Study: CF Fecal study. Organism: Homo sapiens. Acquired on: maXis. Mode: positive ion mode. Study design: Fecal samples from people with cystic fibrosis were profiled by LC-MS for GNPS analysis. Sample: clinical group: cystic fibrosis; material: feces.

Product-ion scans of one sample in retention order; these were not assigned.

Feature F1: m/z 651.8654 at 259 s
masses = { 133.0858,144.0768,145.0498,166.0896,177.1116,221.1387,233.1017,649.3864,649.8898,651.8645 };
heights = { 52,26,100,14,25,16,12,47,46,65 };

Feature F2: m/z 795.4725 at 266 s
masses = { 145.0484,199.1078,227.1000,231.1689,337.2501,355.2631,373.2739,374.2753,391.2806,795.4731 };
heights = { 7,5,4,7,11,42,100,9,14,5 };

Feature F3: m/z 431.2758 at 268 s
masses = { 105.0725,170.0826,199.1451,235.1696,245.0625,337.2405,373.2714,391.2856,398.2378,431.2762 };
heights = { 5,5,7,5,5,6,5,5,9,100 };

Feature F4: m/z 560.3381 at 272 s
masses = { 102.0671,133.0860,134.0882,155.0989,168.1070,177.1119,199.1252,221.1374,243.1515,265.1643 };
heights = { 25,100,19,24,29,75,31,66,25,33 };

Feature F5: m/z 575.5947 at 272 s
masses = { 124.0801,133.0857,155.0982,177.1125,188.1013,199.1240,210.1173,221.1376,243.1502,265.1634 };
heights = { 20,100,36,92,19,50,20,52,29,24 };

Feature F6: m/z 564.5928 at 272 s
masses = { 102.0668,124.0807,133.0859,146.0934,155.0979,177.1118,188.1011,199.1241,221.1379,243.1501 };
heights = { 29,23,69,31,35,100,24,36,74,23 };

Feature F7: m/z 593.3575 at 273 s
masses = { 133.0855,144.0773,155.0977,168.1061,177.1126,188.1017,199.1256,221.1378,243.1517,265.1659 };
heights = { 72,31,25,29,100,24,45,87,25,35 };

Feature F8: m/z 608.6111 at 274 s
masses = { 102.0687,124.0798,133.0857,146.0937,155.0990,177.1118,199.1247,221.1376,243.1504,265.1654 };
heights = { 18,20,100,32,27,73,39,53,35,24 };

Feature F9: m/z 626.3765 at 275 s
masses = { 124.0806,133.0853,144.0749,146.0921,155.0988,177.1118,199.1249,221.1381,243.1507,265.1661 };
heights = { 38,100,27,31,24,95,55,73,40,29 };

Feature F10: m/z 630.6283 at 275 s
masses = { 102.0675,124.0808,133.0860,146.0941,155.0979,177.1118,199.1261,221.1390,243.1510,265.1636 };
heights = { 38,30,92,27,35,100,34,49,46,32 };

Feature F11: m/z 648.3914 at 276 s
masses = { 102.0671,124.0798,133.0852,146.0932,155.0978,177.1116,199.1248,221.1374,243.1476,265.1639 };
heights = { 25,19,100,20,26,71,33,43,30,33 };

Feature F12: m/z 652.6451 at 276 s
masses = { 102.0677,124.0807,133.0850,146.0935,155.0979,177.1120,199.1254,221.1393,243.1503,265.1630 };
heights = { 50,38,75,29,32,100,30,60,24,41 };

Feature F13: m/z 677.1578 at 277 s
masses = { 102.0672,124.0807,133.0862,155.0969,177.1124,199.1251,221.1384,243.1508,265.1671,309.1899 };
heights = { 24,27,100,31,52,48,42,32,44,39 };

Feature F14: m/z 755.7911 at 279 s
masses = { 102.0675,124.0807,133.0856,144.0770,146.0931,177.1111,199.1257,221.1382,265.1632,309.1935 };
heights = { 29,28,100,24,33,73,32,50,36,21 };

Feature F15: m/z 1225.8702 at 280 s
masses = { 337.2531,355.2666,356.2678,373.2770,374.2779,391.2847,392.2876,817.5850,818.5880,819.5894 };
heights = { 10,96,70,100,69,46,10,92,79,34 };

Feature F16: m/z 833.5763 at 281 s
masses = { 355.2633,356.2663,371.2547,373.2733,374.2770,391.2824,426.3207,427.3240,817.5776,818.5841 };
heights = { 100,24,8,42,14,12,41,9,11,7 };

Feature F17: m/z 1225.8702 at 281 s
masses = { 337.2532,355.2659,356.2673,373.2765,374.2786,375.2800,391.2850,817.5854,818.5887,819.5899 };
heights = { 7,96,48,100,46,6,27,79,64,16 };

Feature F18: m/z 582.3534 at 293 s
masses = { 102.0676,124.0810,133.0864,146.0937,155.0987,168.1076,177.1123,199.1248,221.1385,265.1639 };
heights = { 28,41,99,57,42,31,100,25,68,27 };

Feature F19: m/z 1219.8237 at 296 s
masses = { 335.2364,353.2486,354.2516,371.2585,372.2616,389.2695,390.2729,813.5526,814.5546,815.5567 };
heights = { 20,100,23,47,13,96,20,98,54,14 };

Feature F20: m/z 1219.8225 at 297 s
masses = { 353.2466,354.2497,371.2584,389.2673,390.2735,407.2783,408.2824,813.5508,814.5502,815.5532 };
heights = { 100,23,59,77,20,75,23,66,35,21 };

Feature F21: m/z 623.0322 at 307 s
masses = { 102.0662,133.0879,168.1065,177.1113,199.1286,221.1420,475.9897,477.9849,540.0044,623.0271 };
heights = { 35,48,49,63,32,34,33,32,83,100 };

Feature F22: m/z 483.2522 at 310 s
masses = { 102.0907,103.0358,129.0996,162.1120,163.1157,355.2619,424.1742,425.1842,480.2614,483.2502 };
heights = { 4,6,4,100,19,5,13,5,5,27 };

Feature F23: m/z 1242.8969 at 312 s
masses = { 355.2630,373.2752,374.2772,426.3223,427.3252,431.2766,817.5826,818.5859,834.6113,835.6133 };
heights = { 40,100,25,71,19,11,27,13,71,37 };

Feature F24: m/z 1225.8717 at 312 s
masses = { 355.2663,356.2677,357.2699,373.2776,374.2787,375.2803,391.2849,817.5856,818.5887,819.5902 };
heights = { 97,45,5,100,76,10,15,96,76,24 };

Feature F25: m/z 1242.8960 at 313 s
masses = { 355.2632,373.2746,374.2773,391.2835,426.3222,427.3253,431.2763,817.5828,834.6101,835.6115 };
heights = { 46,100,27,16,71,19,13,32,74,39 };

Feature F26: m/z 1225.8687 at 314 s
masses = { 337.2545,355.2635,356.2676,373.2739,374.2763,375.2758,391.2847,817.5804,818.5836,819.5875 };
heights = { 7,59,22,100,28,8,13,61,39,9 };

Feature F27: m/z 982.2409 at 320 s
masses = { 339.2692,357.2817,358.2835,375.2899,589.4475,749.5711,767.5822,785.5947,786.0959,786.5980 };
heights = { 10,100,56,22,9,10,8,27,15,14 };

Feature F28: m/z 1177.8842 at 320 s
masses = { 339.2692,357.2820,358.2836,359.2852,375.2900,749.5721,767.5817,785.5953,786.0967,786.5969 };
heights = { 13,100,59,9,33,15,15,33,21,23 };

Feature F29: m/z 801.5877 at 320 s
masses = { 355.2629,356.2647,357.2779,358.2816,373.2739,374.2779,375.2885,391.2816,410.3260,411.3321 };
heights = { 100,24,74,27,61,15,11,10,56,11 };

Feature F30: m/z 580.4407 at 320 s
masses = { 217.2043,221.1519,229.1952,243.1483,275.1960,339.2685,357.2787,358.2805,358.3236,375.2876 };
heights = { 8,9,8,9,13,9,100,42,10,9 };

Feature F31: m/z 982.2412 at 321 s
masses = { 339.2674,357.2799,358.2823,359.2846,375.2895,749.5685,767.5794,785.5922,786.0942,786.5949 };
heights = { 4,100,27,4,11,4,4,9,4,5 };

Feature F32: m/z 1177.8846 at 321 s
masses = { 339.2683,357.2804,358.2829,375.2896,376.2919,749.5710,767.5807,768.5823,785.5920,786.5958 };
heights = { 4,100,30,18,4,7,7,4,12,7 };

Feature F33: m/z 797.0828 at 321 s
masses = { 355.2632,357.2772,358.2819,373.2728,374.2742,388.2502,391.2849,397.2694,415.2820,600.4352 };
heights = { 44,100,41,36,12,25,14,20,26,12 };

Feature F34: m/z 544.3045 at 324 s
masses = { 103.0393,130.0894,162.1122,163.1157,280.1720,423.3539,485.2286,486.2331,506.3281,544.3041 };
heights = { 7,4,100,10,4,4,8,5,10,29 };

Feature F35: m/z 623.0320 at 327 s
masses = { 168.1063,178.1165,289.9401,290.9200,299.2609,415.9686,455.9847,457.9810,540.0075,623.0339 };
heights = { 30,28,33,29,30,37,53,41,81,100 };

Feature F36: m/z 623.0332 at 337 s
masses = { 188.1020,287.9456,331.9505,393.9691,413.9789,475.9989,540.0028,558.0247,559.0136,623.0316 };
heights = { 36,49,40,62,42,42,66,49,37,100 };

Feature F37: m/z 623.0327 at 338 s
masses = { 133.0857,299.2584,329.9642,331.9557,393.9697,477.9848,538.0226,540.0043,558.0100,623.0320 };
heights = { 31,44,32,36,70,44,30,81,60,100 };

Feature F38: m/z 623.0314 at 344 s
masses = { 349.9667,393.9756,413.9681,415.9781,455.9881,475.9943,477.9919,540.0071,558.0116,623.0287 };
heights = { 30,36,31,44,42,38,58,88,50,100 };

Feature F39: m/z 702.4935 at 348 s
masses = { 119.0850,240.2711,252.2688,270.2784,271.2813,288.2898,289.2921,415.2058,437.1897,702.4938 };
heights = { 10,4,8,48,11,100,17,3,5,8 };

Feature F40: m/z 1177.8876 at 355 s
masses = { 339.2688,357.2813,357.9045,358.2851,359.2860,375.2907,393.3014,785.5953,786.5993,787.6003 };
heights = { 20,100,12,73,17,46,14,70,61,35 };

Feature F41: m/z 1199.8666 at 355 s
masses = { 357.2783,358.2830,415.2831,416.2857,417.2881,433.2927,434.2961,807.5757,808.5779,809.5799 };
heights = { 6,2,100,24,4,16,3,36,17,4 };

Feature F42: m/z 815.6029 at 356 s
masses = { 275.2015,337.2510,357.2794,369.2798,370.2827,387.2901,388.2921,405.2993,423.3109,425.2618 };
heights = { 7,14,22,100,20,67,32,24,16,6 };

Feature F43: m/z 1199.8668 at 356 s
masses = { 357.2795,358.2829,415.2830,416.2856,417.2900,433.2928,434.2971,807.5764,808.5776,809.5814 };
heights = { 7,3,100,26,4,16,4,40,16,6 };

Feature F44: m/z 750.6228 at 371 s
masses = { 211.2023,252.2690,264.2680,282.2791,282.3329,283.2826,300.2896,301.2933,302.2921,750.6253 };
heights = { 5,6,3,100,4,24,87,20,2,4 };

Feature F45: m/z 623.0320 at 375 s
masses = { 286.2758,287.9467,393.9716,413.9730,414.9608,415.9692,477.9885,540.0086,558.0195,623.0289 };
heights = { 29,32,41,28,26,45,45,74,37,100 };

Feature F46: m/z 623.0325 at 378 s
masses = { 287.9475,331.9524,391.9715,393.9708,395.9669,413.9688,477.9867,540.0042,558.0122,623.0331 };
heights = { 43,59,32,63,28,28,32,72,36,100 };

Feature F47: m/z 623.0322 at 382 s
masses = { 133.0889,331.9574,351.9606,371.9782,457.9822,475.9873,477.9877,540.0032,558.0146,623.0286 };
heights = { 23,32,50,25,28,22,73,47,42,100 };

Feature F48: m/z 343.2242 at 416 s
masses = { 180.1044,328.3234,341.3524,343.2248 };
heights = { 5,6,57,100 };

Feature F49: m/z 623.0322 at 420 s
masses = { 177.1107,274.9285,331.9588,351.9679,415.9718,475.9934,477.9970,540.0034,558.0236,623.0303 };
heights = { 47,30,30,25,25,27,43,100,30,61 };

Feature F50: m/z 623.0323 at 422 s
masses = { 177.1125,331.9561,351.9708,413.9710,455.9887,475.9871,477.9918,540.0091,558.0222,623.0327 };
heights = { 38,69,38,42,39,57,39,64,45,100 };

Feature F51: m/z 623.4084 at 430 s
masses = { 165.0909,205.1198,289.9486,413.9789,427.3580,428.3611,477.9906,540.0058,558.0245,623.4104 };
heights = { 100,16,18,24,42,25,35,42,17,29 };

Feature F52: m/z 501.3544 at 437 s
masses = { 499.3503,501.3571 };
heights = { 8,100 };

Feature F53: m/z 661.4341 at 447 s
masses = { 229.1540,267.0572,279.2332,343.1637,345.1599,361.1774,362.1793,363.1744,365.1693,661.4291 };
heights = { 58,19,13,22,21,100,30,59,16,12 };

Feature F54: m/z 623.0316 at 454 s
masses = { 146.0017,274.9363,393.9701,414.9529,415.9676,455.9744,477.9843,540.0037,558.0172,623.0307 };
heights = { 46,46,43,40,64,66,71,97,44,100 };

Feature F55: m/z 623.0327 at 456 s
masses = { 106.0479,321.2399,322.2460,351.9560,475.9896,477.9893,540.0004,540.9979,558.0123,623.0322 };
heights = { 36,47,44,40,38,100,56,36,44,84 };

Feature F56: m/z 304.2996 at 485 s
masses = { 95.0869,137.1371,151.1481,193.2023,211.2052,229.2178,247.2360,285.2427,286.2451,304.2989 };
heights = { 10,6,9,7,40,7,7,64,13,100 };

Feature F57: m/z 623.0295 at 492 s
masses = { 274.9344,323.2552,331.0092,331.9553,351.9605,393.9751,475.9938,477.9944,540.0029,623.0309 };
heights = { 31,90,29,29,25,24,24,38,40,100 };

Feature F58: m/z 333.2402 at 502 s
masses = { 332.3317,333.2382 };
heights = { 4,100 };

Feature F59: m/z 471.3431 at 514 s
masses = { 207.1081,265.2522,297.2773,370.2799,471.3434 };
heights = { 6,9,5,5,100 };

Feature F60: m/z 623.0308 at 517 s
masses = { 165.0921,177.1104,309.2371,336.2521,429.3764,430.3743,475.9856,477.9928,540.0063,623.0319 };
heights = { 100,18,16,17,55,18,19,34,45,93 };

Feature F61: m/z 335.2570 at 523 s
masses = { 109.0650,119.0835,123.0799,135.0818,151.0961,179.1438,179.1780,256.1245,333.2390,335.2587 };
heights = { 7,6,32,8,8,18,10,8,8,100 };

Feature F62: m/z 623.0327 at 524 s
masses = { 165.0909,177.1126,335.2434,429.3691,477.9856,540.0041,541.0042,558.0218,621.4399,623.0338 };
heights = { 81,22,34,28,26,68,22,21,29,100 };

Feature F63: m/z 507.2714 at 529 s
masses = { 105.0675,142.0259,149.1301,161.1305,175.1480,245.0489,247.2379,369.3504,370.3480,507.2649 };
heights = { 8,100,10,14,11,9,9,38,13,7 };

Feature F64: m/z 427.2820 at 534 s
masses = { 120.0798,165.0920,166.0892,167.0845,168.0935,311.3036,425.3752,427.2827 };
heights = { 4,6,7,3,4,3,5,100 };

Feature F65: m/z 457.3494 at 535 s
masses = { 95.0844,115.0381,193.1939,211.2055,212.2076,229.2146,230.2255,247.2237,455.4258,457.3498 };
heights = { 4,3,3,23,7,16,5,6,5,100 };

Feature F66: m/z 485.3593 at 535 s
masses = { 149.1360,247.2451,265.2501,297.2814,483.3889,485.3599 };
heights = { 5,5,6,13,3,100 };

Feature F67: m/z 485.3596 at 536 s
masses = { 166.0976,208.1289,247.2378,265.2485,266.2598,297.2807,298.2804,485.3597 };
heights = { 3,3,3,2,2,10,2,100 };

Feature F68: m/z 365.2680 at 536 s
masses = { 299.1304,301.1453,303.2227,319.1537,320.1649,345.1755,363.1360,363.2475,363.3067,365.2668 };
heights = { 3,4,3,5,3,3,3,10,4,100 };

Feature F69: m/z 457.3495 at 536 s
masses = { 111.1146,115.0357,211.2046,212.2100,229.2153,230.2229,231.2194,247.2254,248.2259,457.3504 };
heights = { 7,8,28,6,48,6,8,12,6,100 };

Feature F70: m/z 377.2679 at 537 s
masses = { 120.0802,121.0834,166.0858,167.0888,297.1615,299.1586,354.1648,357.1833,375.1943,377.2633 };
heights = { 95,17,100,16,17,15,16,19,67,31 };

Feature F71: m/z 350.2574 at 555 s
masses = { 95.0845,109.1011,239.2362,240.2404,257.2479,275.2568,313.2734,314.2751,331.2846,332.2880 };
heights = { 8,8,61,11,9,7,100,22,28,11 };

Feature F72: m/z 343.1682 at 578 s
masses = { 123.1143,159.0232,173.0408,187.0510,227.0883,297.1625,299.1625,325.1610,327.2895,343.1693 };
heights = { 8,14,10,10,7,37,11,26,13,100 };

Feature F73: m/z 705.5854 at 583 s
masses = { 177.1124,184.0731,186.0814,232.0701,308.2980,563.5087,566.5530,567.5460,703.5575,705.5883 };
heights = { 10,100,9,5,8,8,24,11,7,19 };

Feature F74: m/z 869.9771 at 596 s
masses = { 126.0548,168.0647,186.0759,204.0867,205.0892,264.2696,350.1439,366.1405,512.1966,536.5010 };
heights = { 16,13,30,100,19,22,15,27,14,22 };

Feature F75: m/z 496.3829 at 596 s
masses = { 140.0741,155.0121,270.3126,493.4325,494.5651,496.3835 };
heights = { 11,6,17,7,100,71 };

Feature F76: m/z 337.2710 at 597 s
masses = { 296.1973,317.2915,335.2553,335.2984,337.2705 };
heights = { 4,4,47,7,100 };

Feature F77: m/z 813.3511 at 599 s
masses = { 150.9993,184.0737,185.0752,341.3032,459.2660,477.2824,579.3124,810.6001,811.5997,813.3508 };
heights = { 27,100,14,12,11,15,10,25,18,52 };

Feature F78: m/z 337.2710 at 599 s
masses = { 257.2380,296.1455,335.2560,337.2719 };
heights = { 6,6,59,100 };

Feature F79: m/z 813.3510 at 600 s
masses = { 166.0594,184.0735,306.2774,337.2705,338.2726,339.2802,495.3787,496.3791,810.5990,811.6011 };
heights = { 5,100,6,17,7,4,18,6,20,14 };

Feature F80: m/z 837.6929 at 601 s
masses = { 184.0729,363.2859,364.2879,365.3026,366.3063,495.3799,496.3847,497.3829,834.6114,835.5977 };
heights = { 17,36,8,43,13,100,40,9,3,3 };

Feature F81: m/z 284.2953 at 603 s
masses = { 185.1527,284.2954 };
heights = { 3,100 };

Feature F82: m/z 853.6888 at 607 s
masses = { 381.2988,382.3019,495.3816,496.3844,497.3875,513.4023 };
heights = { 10,3,100,32,4,1 };

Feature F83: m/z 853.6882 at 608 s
masses = { 264.2661,377.3029,378.3123,379.2820,381.2974,495.3808,495.4897,496.3837,496.4669,497.3878 };
heights = { 2,2,2,2,12,100,3,32,2,11 };

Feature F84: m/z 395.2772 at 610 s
masses = { 100.0738,107.0889,132.1034,133.1056,149.1344,350.3367,393.2964,393.3443,395.2770 };
heights = { 4,2,11,3,3,4,6,2,100 };

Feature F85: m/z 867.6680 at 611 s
masses = { 204.0861,393.2980,395.2768,396.2786,396.3475,397.2846,492.4139,495.3814,496.3844,497.3847 };
heights = { 12,20,90,25,10,4,4,100,31,8 };

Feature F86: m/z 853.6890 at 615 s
masses = { 381.2982,382.2997,495.3829,496.3850,497.3866 };
heights = { 34,8,100,33,5 };

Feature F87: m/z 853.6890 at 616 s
masses = { 381.2983,382.3007,495.3821,496.3851,497.3863 };
heights = { 33,7,100,32,4 };

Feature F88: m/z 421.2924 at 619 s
masses = { 241.0742,419.4448,421.2923 };
heights = { 5,4,100 };

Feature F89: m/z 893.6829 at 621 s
masses = { 204.0864,207.1036,421.2923,421.3607,422.2951,423.2963,495.3814,496.3840,497.3744,512.1828 };
heights = { 6,2,100,3,22,3,46,21,5,3 };

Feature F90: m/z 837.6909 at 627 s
masses = { 184.0725,208.1037,365.3019,366.3033,368.3086,495.3822,496.3821,497.3754,834.6014,835.6058 };
heights = { 24,7,100,20,5,55,13,5,7,5 };

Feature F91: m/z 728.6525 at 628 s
masses = { 153.0915,165.0903,184.0727,207.1008,208.1036,256.2621,257.2650,307.2823,473.3981,474.4025 };
heights = { 9,14,21,96,18,99,21,10,100,51 };

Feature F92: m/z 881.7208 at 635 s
masses = { 184.0723,234.1426,409.3291,410.3318,411.3353,413.2543,495.3809,496.3832,497.3867,498.3961 };
heights = { 2,1,37,13,2,1,100,39,5,1 };

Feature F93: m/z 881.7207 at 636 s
masses = { 207.0975,328.2226,407.3242,409.3292,410.3320,495.3815,496.3845,496.5033,497.3859,536.4086 };
heights = { 1,2,2,53,17,100,39,2,6,2 };

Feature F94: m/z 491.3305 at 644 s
masses = { 120.0816,121.0881,165.0908,166.0927,207.1018,208.1043,298.2551,473.4014,474.4016,491.3288 };
heights = { 12,8,39,13,56,17,31,37,25,100 };

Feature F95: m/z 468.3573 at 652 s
masses = { 142.9777,165.0894,166.0938,186.0622,466.3329,466.5348,468.3580 };
heights = { 4,7,5,5,5,40,100 };

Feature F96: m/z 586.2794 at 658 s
masses = { 160.0893,286.1311,288.1469,299.1399,300.1421,301.1552,302.1580,584.2613,584.4200,586.2798 };
heights = { 6,18,21,100,20,79,12,14,6,36 };

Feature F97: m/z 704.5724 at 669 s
masses = { 165.0873,184.0739,185.0764,255.2104,542.5104,543.5180,563.4999,564.5125,704.5768 };
heights = { 6,100,9,3,7,4,5,4,7 };

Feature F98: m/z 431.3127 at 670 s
masses = { 135.1165,164.0863,189.0992,297.2755,298.2841,393.3017,429.2833,429.3692,431.3130 };
heights = { 6,6,8,21,7,6,8,8,100 };

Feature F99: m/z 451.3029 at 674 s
masses = { 449.3711,451.3022 };
heights = { 5,100 };

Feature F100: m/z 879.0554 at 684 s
masses = { 133.0856,144.0766,165.0908,166.0912,177.1125,536.5023,860.6022,876.5751,877.0768,879.0562 };
heights = { 65,39,100,39,56,43,34,45,39,71 };
